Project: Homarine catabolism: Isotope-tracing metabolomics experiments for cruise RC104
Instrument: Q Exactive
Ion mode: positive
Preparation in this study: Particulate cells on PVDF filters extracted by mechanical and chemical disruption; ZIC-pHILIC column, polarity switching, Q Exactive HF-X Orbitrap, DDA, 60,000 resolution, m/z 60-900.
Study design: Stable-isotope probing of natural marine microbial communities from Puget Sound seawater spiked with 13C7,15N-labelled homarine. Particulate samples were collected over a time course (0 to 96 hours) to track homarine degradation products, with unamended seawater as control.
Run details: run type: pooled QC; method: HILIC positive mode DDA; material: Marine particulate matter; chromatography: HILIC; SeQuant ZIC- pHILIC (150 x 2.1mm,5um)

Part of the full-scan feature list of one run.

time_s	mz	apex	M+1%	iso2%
660	140.011	3.7e4	-	-
660	176.992	3.1e4	-	-
660	147.076	2.8e4	-	-
660	201.011	1.7e4	-	-
660	173.059	1.5e4	-	-
660	160.074	1.3e4	-	-
660	326.031	1.1e4	-	-
660	114.055	1.1e4	-	-
660	197.964	1.1e4	-	-
660	171.186	9.9e3	-	-
660	65.027	9.4e3	-	-
660	165.961	9.3e3	-	-
660	392.288	8.6e3	-	-
661	169.028	6.5e4	-	-
661	138.022	4.4e4	-	-
661	174.011	1.8e4	-	-
661	366.499	1.8e4	-	-
661	269.027	1.2e4	-	-
661	236.987	1.1e4	-	-
661	221.964	1.1e4	-	-
661	174.113	9.2e3	-	-
661	170.129	7.7e3	-	-
663	198.004	6.6e4	-	-
663	104.074	5.2e4	-	-
663	275.135	5.0e4	-	-
663	167.087	3.2e4	-	-
663	130.086	2.1e4	-	-
663	122.085	2.0e4	-	-
663	368.496	1.9e4	-	-
663	103.071	1.5e4	-	-
663	184.112	9.9e3	-	-
663	193.134	9.1e3	-	-
664	167.093	5.2e4	-	-
664	151.083	3.2e4	-	-
664	180.105	1.3e4	-	-
664	166.090	1.1e4	-	-
664	150.079	9.8e3	-	-
664	179.102	9.7e3	-	-
664	128.118	9.7e3	-	-
664	142.123	8.9e3	-	-
